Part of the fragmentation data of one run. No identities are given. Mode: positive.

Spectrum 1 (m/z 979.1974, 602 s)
<81.0348, 23>
<87.0466, 34>
<117.0918, 39>
<158.9629, 49>
<175.1344, 24>
<203.1291, 18>
<226.9510, 100>
<229.1411, 15>
<244.1586, 17>
<302.2017, 36>
<302.7029, 16>
<362.9160, 22>
<430.9102, 46>
<498.9077, 28>
<505.3316, 18>
<566.8927, 19>
<621.4211, 19>
<679.4676, 16>
<702.8528, 23>
<737.5333, 14>
<795.5457, 18>
<796.5366, 16>
<853.5860, 21>
<911.6229, 15>
<974.6337, 22>
<975.1548, 49>
<975.6638, 40>
<976.2126, 20>

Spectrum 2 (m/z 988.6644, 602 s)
<87.0447, 1>
<117.0909, 2>
<158.9621, 1>
<182.1302, 1>
<215.1504, 1>
<226.9522, 7>
<243.9396, 1>
<271.1487, 1>
<362.9398, 1>
<430.9063, 1>
<563.3828, 1>
<621.4139, 3>
<679.4471, 1>
<680.4692, 1>
<737.5152, 1>
<936.6353, 1>
<937.1439, 1>
<942.6521, 1>
<965.6568, 7>
<966.1603, 7>
<966.6599, 4>
<967.1693, 2>
<969.6884, 1>
<986.1104, 2>
<986.1849, 6>
<986.6920, 8>
<987.1008, 2>
<988.6636, 100>

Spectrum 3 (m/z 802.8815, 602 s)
<158.9654, 14>
<200.1193, 7>
<226.9531, 71>
<228.0225, 6>
<268.9623, 6>
<362.9270, 7>
<391.1908, 6>
<420.8853, 7>
<430.9118, 21>
<498.8984, 19>
<566.9056, 10>
<667.8270, 6>
<716.5088, 7>
<768.2543, 6>
<783.5374, 51>
<783.6882, 6>
<783.8763, 73>
<784.2091, 40>
<784.5417, 20>
<784.8819, 13>
<785.2322, 6>
<796.9672, 6>
<799.7123, 7>
<800.5508, 14>
<800.7288, 6>
<800.9103, 7>
<801.2211, 10>
<802.8807, 100>

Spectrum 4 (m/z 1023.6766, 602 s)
<158.9657, 11>
<226.9523, 38>
<245.0886, 4>
<266.9815, 5>
<352.8962, 8>
<362.9290, 7>
<365.1371, 9>
<420.8936, 5>
<430.9187, 5>
<529.0058, 5>
<598.0858, 5>
<662.6182, 5>
<855.4710, 5>
<929.5585, 5>
<961.6924, 6>
<965.6654, 6>
<988.6609, 47>
<989.1638, 52>
<989.5231, 5>
<989.6901, 94>
<990.1097, 7>
<990.1900, 100>
<990.6145, 6>
<990.6853, 54>
<991.1893, 49>
<991.6803, 11>
<1019.7194, 7>
<1020.2177, 7>

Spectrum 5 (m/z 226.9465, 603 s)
<90.9767, 100>
<130.0835, 1>
<158.9635, 31>
<159.9688, 1>
<161.9708, 1>
<171.0773, 1>
<176.9777, 2>

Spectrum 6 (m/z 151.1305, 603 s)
<120.0793, 4>
<134.0965, 15>
<135.1037, 74>
<136.1069, 7>
<151.1307, 100>

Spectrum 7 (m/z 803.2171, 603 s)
<90.9785, 11>
<158.9626, 23>
<226.9486, 55>
<281.9265, 6>
<362.9214, 23>
<363.9469, 6>
<430.9153, 26>
<498.9022, 19>
<566.8866, 16>
<634.8785, 6>
<667.7927, 7>
<668.4588, 6>
<783.2148, 7>
<783.5368, 60>
<783.8737, 79>
<784.0311, 7>
<784.2117, 53>
<784.5463, 30>
<784.8777, 7>
<798.4438, 7>
<799.5341, 10>
<800.5526, 12>
<800.8782, 24>
<800.9335, 7>
<801.2151, 14>
<801.4924, 12>
<801.6063, 8>
<803.2184, 100>

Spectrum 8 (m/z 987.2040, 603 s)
<117.0917, 55>
<177.1208, 27>
<226.9483, 100>
<255.1532, 19>
<337.1060, 18>
<389.2529, 26>
<430.9175, 24>
<505.3405, 26>
<566.8851, 21>
<626.9070, 19>
<631.4203, 19>
<707.4675, 21>
<737.5036, 40>
<795.5463, 29>
<952.6050, 19>
<965.5751, 19>
<965.6559, 62>
<966.1607, 54>
<966.6467, 39>
<967.1609, 37>
<967.6542, 22>
<969.6534, 27>
<983.6737, 18>
<985.6733, 17>
<987.2031, 81>

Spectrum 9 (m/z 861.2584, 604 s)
<87.0421, 6>
<158.9650, 6>
<216.9200, 7>
<226.9498, 32>
<362.8919, 5>
<362.9223, 8>
<488.8734, 6>
<556.8608, 5>
<692.8217, 5>
<784.2192, 6>
<789.2427, 7>
<802.8961, 6>
<813.2641, 6>
<820.5336, 5>
<841.5820, 30>
<841.9171, 29>
<842.2501, 26>
<842.5500, 6>
<842.5950, 12>
<842.9192, 7>
<846.2300, 5>
<856.9558, 5>
<857.5937, 5>
<858.5707, 6>
<858.7019, 6>
<859.4914, 6>
<859.5725, 9>
<861.2654, 100>

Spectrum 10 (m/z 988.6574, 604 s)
<87.0452, 3>
<213.1101, 2>
<226.9472, 7>
<232.0014, 1>
<362.9286, 2>
<505.3390, 2>
<563.3806, 2>
<573.3555, 1>
<621.4185, 2>
<661.4443, 2>
<679.4518, 3>
<737.4885, 2>
<738.5054, 3>
<853.5824, 2>
<959.6490, 2>
<960.1556, 2>
<965.6569, 8>
<966.0853, 2>
<966.1608, 11>
<966.6743, 5>
<967.1483, 3>
<967.6491, 2>
<969.6519, 2>
<985.6859, 2>
<985.7920, 2>
<986.2159, 6>
<986.6823, 11>
<988.6606, 100>

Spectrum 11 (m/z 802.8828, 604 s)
<90.9768, 5>
<158.9636, 28>
<226.9230, 6>
<226.9519, 47>
<229.1391, 9>
<294.9390, 4>
<362.9212, 14>
<389.2579, 4>
<429.2951, 5>
<430.9141, 16>
<498.8990, 17>
<524.8273, 4>
<634.8837, 5>
<648.1343, 5>
<656.9251, 6>
<668.1201, 4>
<783.1917, 8>
<783.5403, 44>
<783.8776, 52>
<784.2125, 44>
<784.5443, 15>
<784.8688, 7>
<791.0957, 5>
<800.1341, 8>
<800.2170, 5>
<800.8860, 6>
<801.2296, 6>
<802.8772, 100>

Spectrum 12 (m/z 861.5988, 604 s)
<90.9744, 10>
<174.8906, 9>
<226.9521, 48>
<252.8792, 9>
<265.9662, 8>
<362.9236, 15>
<389.2994, 9>
<553.3614, 11>
<554.3705, 10>
<581.4048, 11>
<679.4658, 9>
<749.0425, 10>
<783.5350, 23>
<783.8704, 11>
<825.5712, 10>
<825.8841, 9>
<841.5723, 23>
<841.9244, 45>
<842.2488, 33>
<842.6082, 10>
<845.5927, 10>
<858.5980, 15>
<859.0770, 14>
<859.2666, 13>
<859.5121, 15>
<859.6395, 10>
<859.6873, 10>
<861.5995, 100>

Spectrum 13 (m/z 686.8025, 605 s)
<158.9579, 3>
<226.9483, 9>
<412.2628, 3>
<525.3699, 3>
<569.1248, 4>
<621.4128, 4>
<645.7068, 5>
<647.9991, 3>
<666.7314, 3>
<666.7792, 4>
<667.1126, 12>
<667.3712, 3>
<667.4572, 100>
<667.5427, 4>
<667.7894, 77>
<668.1256, 67>
<668.2098, 3>
<668.4576, 20>
<668.7925, 5>
<669.1276, 4>
<669.1827, 5>
<678.1143, 3>
<681.5345, 4>
<683.5488, 5>
<683.9139, 5>
<684.5681, 3>
<684.8039, 6>
<686.8074, 48>

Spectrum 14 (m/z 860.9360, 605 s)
<158.9622, 9>
<216.9264, 7>
<226.9513, 31>
<252.8788, 6>
<306.6852, 7>
<313.8899, 6>
<317.9438, 7>
<430.9107, 6>
<546.4987, 7>
<556.8505, 10>
<566.8987, 6>
<604.0503, 6>
<783.5530, 6>
<783.8774, 15>
<802.5546, 7>
<802.8911, 17>
<803.2037, 8>
<807.3480, 7>
<815.8762, 6>
<841.5804, 17>
<841.9197, 26>
<842.2419, 18>
<845.9016, 6>
<847.3826, 6>
<857.5916, 6>
<858.5949, 9>
<858.9598, 8>
<860.9293, 100>

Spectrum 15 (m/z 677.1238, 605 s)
<99.0812, 5>
<133.9930, 5>
<158.9647, 15>
<175.1466, 6>
<226.9524, 15>
<267.1720, 5>
<268.9886, 4>
<273.2065, 5>
<337.1068, 37>
<338.1094, 10>
<339.1081, 6>
<365.0930, 9>
<365.1359, 100>
<366.1323, 11>
<369.8932, 5>
<415.9328, 6>
<447.2921, 8>
<467.3175, 5>
<475.3098, 5>
<495.2604, 5>
<545.3743, 5>
<573.3683, 6>
<631.3981, 6>
<673.4659, 11>
<674.0558, 5>
<675.1304, 5>
<675.4485, 19>
<677.1223, 67>

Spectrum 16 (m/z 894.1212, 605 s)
<158.9649, 14>
<216.9270, 6>
<218.9204, 7>
<226.9503, 29>
<255.1503, 6>
<302.1695, 6>
<352.8979, 7>
<362.9248, 7>
<395.2509, 8>
<498.9190, 7>
<614.4068, 6>
<624.8311, 7>
<692.8427, 7>
<763.0032, 7>
<773.4120, 6>
<783.6789, 6>
<831.8058, 6>
<841.5951, 14>
<854.7720, 6>
<855.9774, 6>
<856.1777, 7>
<866.7963, 6>
<876.3580, 7>
<890.2115, 6>
<891.1171, 8>
<891.1738, 9>
<891.4468, 6>
<894.1287, 100>

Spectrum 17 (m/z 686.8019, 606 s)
<226.9480, 5>
<362.9286, 4>
<379.9148, 4>
<430.9240, 3>
<662.7843, 3>
<666.6187, 3>
<666.7885, 11>
<667.0452, 3>
<667.1129, 11>
<667.4622, 80>
<667.6343, 4>
<667.7040, 4>
<667.7928, 100>
<668.1288, 50>
<668.4609, 22>
<668.7916, 9>
<669.1347, 6>
<682.5913, 4>
<683.4398, 10>
<683.9468, 4>
<684.4626, 7>
<685.1495, 6>
<686.8043, 98>

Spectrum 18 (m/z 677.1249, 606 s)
<90.9794, 11>
<158.9629, 11>
<186.1273, 6>
<226.9529, 35>
<268.9543, 7>
<278.9272, 5>
<330.0803, 5>
<337.1068, 52>
<338.1031, 15>
<365.0917, 11>
<365.1378, 100>
<366.1383, 11>
<387.2224, 5>
<404.9707, 6>
<436.8601, 5>
<443.0207, 5>
<466.8249, 6>
<573.2416, 6>
<573.3610, 5>
<582.3771, 6>
<632.4003, 5>
<662.5913, 5>
<673.1137, 9>
<675.4469, 22>
<675.5150, 6>
<675.5617, 6>
<677.1221, 59>

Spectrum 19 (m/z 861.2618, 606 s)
<158.9652, 12>
<184.8886, 9>
<200.9516, 7>
<216.9239, 5>
<226.9520, 16>
<363.9126, 6>
<430.9144, 7>
<498.8975, 6>
<547.4111, 9>
<556.8489, 10>
<558.8627, 5>
<611.9039, 5>
<624.8353, 5>
<723.5851, 6>
<747.6488, 5>
<803.8701, 7>
<830.5630, 5>
<841.5916, 17>
<841.9204, 24>
<842.2571, 12>
<842.9345, 5>
<856.4318, 5>
<858.5869, 8>
<858.9296, 7>
<859.2827, 5>
<859.6005, 6>
<859.7047, 6>
<861.2639, 100>

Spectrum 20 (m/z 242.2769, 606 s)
<85.1011, 60>
<90.9761, 40>
<95.0453, 42>
<107.9682, 100>
<109.1012, 65>
<125.9793, 40>
<221.0064, 40>

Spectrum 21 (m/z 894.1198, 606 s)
<99.0811, 6>
<158.9666, 12>
<161.0223, 7>
<226.9520, 36>
<265.9692, 9>
<284.8193, 8>
<317.1252, 6>
<317.2063, 7>
<352.9006, 6>
<362.9290, 6>
<420.8842, 9>
<430.9112, 6>
<436.3138, 6>
<449.9137, 6>
<488.8749, 6>
<624.8467, 8>
<676.9272, 6>
<692.8856, 6>
<767.7716, 6>
<795.5548, 7>
<827.6710, 7>
<858.5619, 6>
<858.7830, 7>
<870.4003, 10>
<890.2799, 6>
<890.9651, 9>
<892.1440, 7>
<894.1208, 100>

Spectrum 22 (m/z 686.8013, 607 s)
<90.9768, 4>
<158.9648, 2>
<216.9246, 3>
<217.0773, 2>
<226.9486, 6>
<273.1926, 3>
<295.8623, 3>
<362.9211, 3>
<409.2693, 2>
<554.4265, 2>
<587.4805, 2>
<660.3528, 2>
<660.4529, 3>
<666.7697, 6>
<667.1124, 5>
<667.4580, 61>
<667.7871, 45>
<668.1263, 23>
<668.3937, 4>
<668.4563, 7>
<672.4733, 2>
<683.4639, 2>
<684.4481, 4>
<686.8049, 100>

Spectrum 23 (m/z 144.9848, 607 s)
<121.9662, 100>
<123.9632, 3>
<131.9618, 10>
<144.9823, 27>

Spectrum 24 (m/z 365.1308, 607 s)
<90.9772, 14>
<158.9644, 14>
<161.0134, 1>
<162.0062, 1>
<163.0304, 1>
<184.0400, 1>
<184.8927, 2>
<226.9512, 15>
<227.9562, 2>
<243.1003, 2>
<244.0981, 1>
<252.8701, 1>
<284.2890, 1>
<297.9944, 1>
<299.0827, 1>
<311.3040, 1>
<327.0456, 1>
<347.1204, 1>
<362.2476, 1>
<363.2070, 1>
<363.2482, 1>
<365.1353, 100>

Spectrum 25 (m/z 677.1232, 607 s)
<158.9607, 6>
<226.9525, 10>
<337.1031, 26>
<338.1103, 4>
<341.0147, 4>
<362.9205, 6>
<365.1357, 100>
<366.1360, 11>
<367.1483, 5>
<407.2444, 5>
<429.2881, 5>
<430.9064, 4>
<472.9137, 4>
<496.3083, 4>
<568.8868, 5>
<584.4087, 4>
<620.4066, 4>
<621.4071, 4>
<637.9883, 5>
<640.4181, 7>
<662.6949, 4>
<673.4478, 7>
<674.7443, 4>
<675.4460, 15>
<677.1280, 54>

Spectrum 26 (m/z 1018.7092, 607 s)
<75.9764, 5>
<119.0823, 9>
<158.9668, 12>
<197.0841, 5>
<226.9503, 24>
<298.9722, 5>
<315.0754, 7>
<362.9245, 13>
<406.9602, 5>
<430.9135, 8>
<431.9221, 7>
<436.7795, 5>
<714.8964, 6>
<796.5344, 6>
<812.5807, 6>
<838.8934, 6>
<910.4904, 6>
<988.6763, 21>
<989.1558, 22>
<989.6782, 34>
<990.1802, 37>
<990.6888, 16>
<991.2012, 8>
<1015.1970, 13>
<1016.0527, 10>
<1016.3572, 8>
<1016.9187, 8>
<1018.7134, 100>

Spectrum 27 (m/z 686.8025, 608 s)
<117.0906, 2>
<158.9653, 2>
<226.9518, 5>
<243.9400, 3>
<273.1892, 2>
<362.9244, 2>
<409.2654, 2>
<666.7480, 3>
<666.7827, 2>
<667.1031, 2>
<667.4561, 25>
<667.7904, 22>
<668.1409, 6>
<668.3721, 2>
<668.4562, 8>
<668.8023, 2>
<683.4255, 2>
<683.7921, 2>
<683.8711, 2>
<684.4672, 2>
<684.5729, 2>
<686.8019, 100>

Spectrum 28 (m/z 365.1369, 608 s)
<90.9766, 14>
<105.0322, 1>
<129.9904, 1>
<133.1004, 1>
<145.0264, 1>
<158.9641, 13>
<183.1835, 1>
<184.8860, 1>
<223.8540, 1>
<226.9506, 12>
<227.9617, 1>
<230.9830, 1>
<247.0784, 1>
<298.9610, 1>
<363.1474, 1>
<363.1703, 1>
<363.2071, 1>
<365.1358, 100>

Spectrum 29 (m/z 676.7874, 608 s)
<157.1211, 5>
<166.1210, 5>
<226.9494, 36>
<298.9438, 6>
<302.2130, 5>
<302.3646, 6>
<336.9702, 5>
<337.1043, 41>
<338.1124, 9>
<362.9269, 6>
<363.6647, 5>
<365.1368, 100>
<366.1394, 27>
<401.9238, 5>
<404.9066, 7>
<438.2996, 6>
<447.9211, 5>
<508.2585, 6>
<530.6047, 6>
<540.1166, 5>
<545.3770, 9>
<603.4269, 7>
<631.3986, 7>
<632.3963, 6>
<651.4723, 5>
<661.8203, 7>
<675.1705, 10>
<676.7874, 47>

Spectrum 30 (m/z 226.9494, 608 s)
<90.9543, 3>
<90.9766, 100>
<119.9800, 1>
<143.9597, 1>
<144.1012, 2>
<158.9264, 1>
<158.9643, 36>
<159.0561, 1>

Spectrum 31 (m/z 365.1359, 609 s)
<90.9766, 15>
<158.9655, 9>
<162.0117, 1>
<163.0332, 1>
<184.8964, 1>
<226.9509, 18>
<227.9491, 3>
<228.9520, 1>
<236.7292, 1>
<243.0997, 1>
<252.8591, 1>
<283.2630, 1>
<296.9941, 1>
<298.9705, 1>
<318.9059, 1>
<347.3131, 1>
<349.3065, 1>
<356.8764, 1>
<359.9478, 1>
<362.2464, 1>
<363.2457, 2>
<365.1353, 100>

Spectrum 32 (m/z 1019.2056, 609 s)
<87.0440, 4>
<216.9249, 3>
<226.9508, 16>
<362.9290, 5>
<379.9283, 3>
<430.9008, 5>
<430.9375, 3>
<783.5425, 3>
<880.9091, 4>
<923.2605, 3>
<949.9697, 3>
<988.6665, 11>
<989.1511, 7>
<989.5980, 3>
<989.6774, 14>
<990.1467, 5>
<990.1951, 11>
<990.6837, 6>
<995.1821, 3>
<1001.6862, 3>
<1015.7025, 4>
<1015.7438, 4>
<1016.7076, 6>
<1017.0432, 3>
<1017.2530, 4>
<1017.5901, 6>
<1017.6852, 60>
<1019.2056, 100>

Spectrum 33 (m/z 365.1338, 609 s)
<90.9764, 15>
<92.9811, 1>
<105.0318, 1>
<158.9633, 11>
<159.9713, 1>
<162.9973, 1>
<197.8784, 1>
<226.9514, 11>
<227.9542, 2>
<228.9586, 1>
<236.8796, 1>
<243.1056, 1>
<296.1908, 1>
<296.9580, 1>
<362.2726, 1>
<363.1631, 1>
<363.2440, 1>
<363.2973, 1>
<365.1360, 100>

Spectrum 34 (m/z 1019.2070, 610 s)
<115.0755, 3>
<158.9639, 7>
<162.9997, 4>
<184.8885, 3>
<216.9265, 5>
<226.9500, 17>
<227.9535, 3>
<270.9754, 3>
<337.1322, 4>
<362.9208, 6>
<430.9150, 7>
<647.5795, 3>
<702.8734, 4>
<964.0115, 3>
<988.6574, 5>
<989.1667, 5>
<989.5603, 3>
<989.6877, 16>
<990.1586, 6>
<990.6961, 4>
<995.1746, 6>
<1015.2300, 5>
<1015.7192, 6>
<1016.2376, 8>
<1016.7069, 4>
<1017.5561, 5>
<1017.6923, 75>
<1019.2085, 100>

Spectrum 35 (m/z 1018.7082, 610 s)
<158.9689, 3>
<177.1216, 2>
<200.9524, 4>
<216.9211, 2>
<226.9510, 11>
<270.9765, 3>
<362.9332, 2>
<420.9008, 2>
<430.9056, 2>
<530.8561, 2>
<939.3880, 2>
<966.6526, 3>
<988.5975, 2>
<988.6670, 4>
<989.6667, 3>
<994.6856, 3>
<995.1786, 5>
<995.6916, 3>
<1014.7056, 2>
<1015.2057, 3>
<1015.7150, 2>
<1016.2366, 3>
<1016.4372, 2>
<1016.5194, 2>
<1016.7335, 7>
<1016.7950, 3>
<1017.1512, 2>
<1018.7108, 100>

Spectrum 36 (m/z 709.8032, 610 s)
<158.9641, 9>
<200.9514, 13>
<226.9480, 12>
<336.1917, 5>
<336.9246, 8>
<365.1389, 39>
<366.1333, 11>
<459.8045, 5>
<543.4500, 6>
<564.8907, 6>
<675.9044, 6>
<686.1321, 16>
<686.4684, 20>
<686.8016, 100>
<687.0892, 13>
<687.1389, 91>
<687.4725, 40>
<687.5753, 7>
<687.6877, 6>
<687.8129, 17>
<688.1749, 6>
<706.1199, 8>
<706.4753, 14>
<706.5346, 9>
<706.8054, 8>
<707.4348, 11>
<707.4984, 15>
<707.5580, 6>

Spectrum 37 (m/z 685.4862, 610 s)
<158.9636, 65>
<226.9541, 81>
<243.9418, 28>
<247.8274, 36>
<305.8765, 61>
<400.2669, 35>
<437.7859, 33>
<447.3073, 38>
<555.3676, 29>
<641.3359, 33>
<667.4598, 100>
<667.8196, 42>
<668.1172, 37>
<671.1534, 36>
<682.5980, 47>
<683.4449, 46>

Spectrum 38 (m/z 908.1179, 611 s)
<158.9623, 24>
<226.9209, 9>
<226.9521, 100>
<227.9589, 7>
<247.1696, 6>
<294.9421, 6>
<298.9737, 14>
<317.9569, 6>
<362.9264, 23>
<363.9350, 6>
<430.9157, 16>
<498.8961, 7>
<566.8826, 15>
<634.8771, 19>
<702.8621, 15>
<770.8507, 13>
<772.9390, 6>
<841.9153, 6>
<860.9471, 12>
<863.5784, 14>
<864.6296, 9>
<873.5920, 12>
<874.8752, 6>
<885.1415, 11>
<905.1456, 7>
<905.6356, 9>
<905.7041, 8>
<908.1194, 90>

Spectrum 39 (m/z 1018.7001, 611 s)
<148.9832, 1>
<226.9535, 9>
<337.0992, 1>
<362.9243, 2>
<430.9137, 1>
<566.8776, 1>
<851.5617, 1>
<853.5903, 1>
<886.0023, 1>
<938.9777, 1>
<972.1722, 2>
<988.6418, 2>
<988.6857, 3>
<989.1720, 3>
<989.6730, 3>
<990.1988, 2>
<994.6585, 2>
<995.1865, 4>
<995.6821, 3>
<1015.2274, 3>
<1015.7139, 3>
<1015.8076, 1>
<1016.0381, 1>
<1016.2358, 3>
<1016.6327, 1>
<1016.7239, 5>
<1016.9648, 1>
<1018.7034, 100>

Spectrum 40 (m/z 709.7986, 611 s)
<132.9784, 4>
<158.9666, 4>
<200.9566, 4>
<216.9192, 4>
<226.9528, 10>
<337.1009, 7>
<362.9213, 3>
<365.1392, 45>
<366.1348, 11>
<367.1420, 4>
<404.9309, 4>
<632.3684, 4>
<667.4329, 6>
<677.1309, 3>
<686.0870, 10>
<686.1239, 17>
<686.4559, 13>
<686.7986, 58>
<687.1381, 100>
<687.4725, 48>
<687.8138, 12>
<688.1375, 5>
<691.8164, 4>
<706.1516, 7>
<706.4680, 4>
<706.8029, 5>
<707.3672, 4>
<707.4827, 8>

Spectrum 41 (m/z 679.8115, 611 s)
<87.0434, 8>
<90.9738, 8>
<158.9640, 7>
<186.1211, 6>
<215.1473, 8>
<216.9298, 5>
<226.9509, 23>
<233.1740, 6>
<337.1070, 76>
<363.9243, 6>
<365.1360, 100>
<366.1381, 21>
<367.1362, 7>
<394.7405, 6>
<408.2576, 6>
<447.2887, 5>
<467.3039, 7>
<573.3713, 5>
<661.7925, 5>
<675.6351, 5>
<676.4529, 8>
<676.7872, 85>
<677.1216, 98>
<677.4147, 56>
<677.4619, 54>
<677.6998, 6>
<677.7816, 22>
<678.1282, 13>

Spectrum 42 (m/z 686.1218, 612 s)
<87.0445, 4>
<158.9641, 3>
<186.1296, 3>
<226.9510, 3>
<243.9476, 3>
<247.8334, 3>
<267.1801, 3>
<271.1475, 3>
<273.1863, 3>
<325.2153, 5>
<389.2612, 3>
<409.2739, 3>
<438.2892, 4>
<447.2892, 4>
<447.9083, 3>
<496.3302, 3>
<563.3784, 3>
<667.4537, 3>
<679.4528, 3>
<679.8074, 3>
<683.4304, 4>
<683.9731, 3>
<684.5029, 3>
<686.1262, 100>

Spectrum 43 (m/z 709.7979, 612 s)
<200.9520, 7>
<226.9508, 17>
<243.9424, 4>
<301.2253, 4>
<321.1837, 5>
<337.0966, 4>
<365.1348, 38>
<366.1371, 8>
<367.1503, 6>
<439.0671, 5>
<640.9567, 4>
<651.4649, 4>
<686.1351, 21>
<686.2719, 5>
<686.4566, 24>
<686.8030, 100>
<687.0583, 5>
<687.1384, 96>
<687.4105, 6>
<687.4693, 62>
<687.5765, 4>
<687.6148, 4>
<687.8127, 26>
<688.1379, 9>
<688.4682, 7>
<697.7379, 5>
<706.4651, 7>
<707.4663, 8>

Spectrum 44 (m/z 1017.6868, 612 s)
<87.0429, 3>
<158.9658, 5>
<218.9196, 3>
<226.9518, 16>
<227.9467, 2>
<297.2097, 3>
<336.9314, 4>
<362.9296, 3>
<371.2328, 2>
<402.9310, 2>
<562.3627, 2>
<621.4192, 3>
<649.4187, 4>
<679.4482, 3>
<844.6636, 3>
<904.4493, 2>
<915.8940, 3>
<931.1221, 2>
<989.6879, 3>
<994.5508, 3>
<994.6768, 8>
<995.1886, 13>
<995.6859, 10>
<1009.1761, 2>
<1009.7045, 3>
<1015.2063, 5>
<1015.6876, 8>
<1017.6848, 100>

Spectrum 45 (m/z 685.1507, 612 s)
<81.0316, 87>
<87.0454, 50>
<117.0905, 50>
<226.9505, 89>
<233.1734, 48>
<306.2001, 48>
<325.2246, 100>
<351.2428, 66>
<389.2453, 58>
<409.2625, 53>
<447.2904, 63>
<545.3604, 54>
<621.4199, 70>
<671.1107, 68>
<680.4797, 86>
<681.4505, 55>
<683.4446, 53>

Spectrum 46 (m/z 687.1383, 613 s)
<81.0322, 1>
<87.0445, 1>
<101.0970, 1>
<226.9510, 2>
<371.2451, 1>
<621.4133, 1>
<667.7916, 1>
<679.4597, 1>
<684.4716, 1>
<684.7988, 1>
<685.1424, 2>
<685.3430, 1>
<685.4407, 7>
<685.5624, 1>
<687.1379, 100>

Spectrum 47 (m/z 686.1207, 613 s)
<87.0443, 6>
<117.0928, 3>
<226.9535, 4>
<267.1792, 4>
<313.1956, 3>
<329.1990, 3>
<373.2275, 3>
<563.3932, 4>
<667.4595, 3>
<667.7889, 3>
<677.4619, 4>
<679.4578, 3>
<683.4396, 3>
<683.9618, 3>
<684.4728, 6>
<686.1262, 100>

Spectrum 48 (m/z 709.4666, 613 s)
<158.9646, 4>
<226.9553, 9>
<337.1093, 4>
<365.1359, 33>
<366.1398, 7>
<379.9163, 4>
<404.9172, 6>
<505.0197, 3>
<511.8925, 3>
<680.5947, 5>
<686.1226, 25>
<686.4541, 30>
<686.7292, 5>
<686.8053, 100>
<687.0691, 7>
<687.1416, 89>
<687.2830, 4>
<687.4742, 62>
<687.8126, 28>
<688.1437, 10>
<702.8705, 3>
<705.8004, 6>
<706.1336, 9>
<706.2973, 4>
<706.4765, 11>
<706.8049, 6>
<707.4794, 4>
<707.5695, 6>

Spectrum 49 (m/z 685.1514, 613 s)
<87.0430, 80>
<117.0928, 71>
<175.1347, 100>
<267.1822, 75>
<305.8731, 75>
<325.2220, 54>
<389.2483, 65>
<438.2915, 68>
<505.3444, 57>
<554.3642, 60>
<563.3750, 85>
<621.4099, 58>
<667.7742, 57>
<679.4627, 64>
<683.4453, 66>
<685.1417, 69>

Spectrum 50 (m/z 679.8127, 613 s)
<117.0857, 14>
<157.1041, 7>
<175.1269, 7>
<226.9503, 13>
<244.1647, 7>
<325.2233, 16>
<336.9306, 7>
<337.1031, 59>
<338.1082, 16>
<342.2213, 12>
<344.8980, 8>
<365.1354, 100>
<366.1421, 35>
<371.2408, 8>
<409.2699, 21>
<447.2971, 8>
<466.3047, 7>
<496.3407, 14>
<525.8452, 7>
<563.3720, 7>
<676.1489, 7>
<676.4199, 8>
<676.7877, 49>
<676.9501, 8>
<677.1259, 37>
<677.4489, 35>
<677.7916, 11>
<678.1285, 8>

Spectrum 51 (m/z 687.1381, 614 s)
<81.0308, 1>
<175.1352, 1>
<226.9475, 1>
<244.1659, 1>
<409.2652, 1>
<467.3133, 1>
<496.3337, 1>
<563.3761, 1>
<621.4244, 1>
<667.4555, 1>
<667.7889, 1>
<668.1181, 1>
<679.4672, 1>
<683.4477, 1>
<684.4809, 1>
<684.7991, 1>
<685.1403, 2>
<685.4351, 13>
<687.1389, 100>

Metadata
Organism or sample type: Homo sapiens
Mass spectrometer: maXis
Study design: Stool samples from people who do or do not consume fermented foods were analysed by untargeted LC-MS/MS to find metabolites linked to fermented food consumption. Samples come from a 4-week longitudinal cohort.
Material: feces
Dataset: Danone fermentation study
Accession: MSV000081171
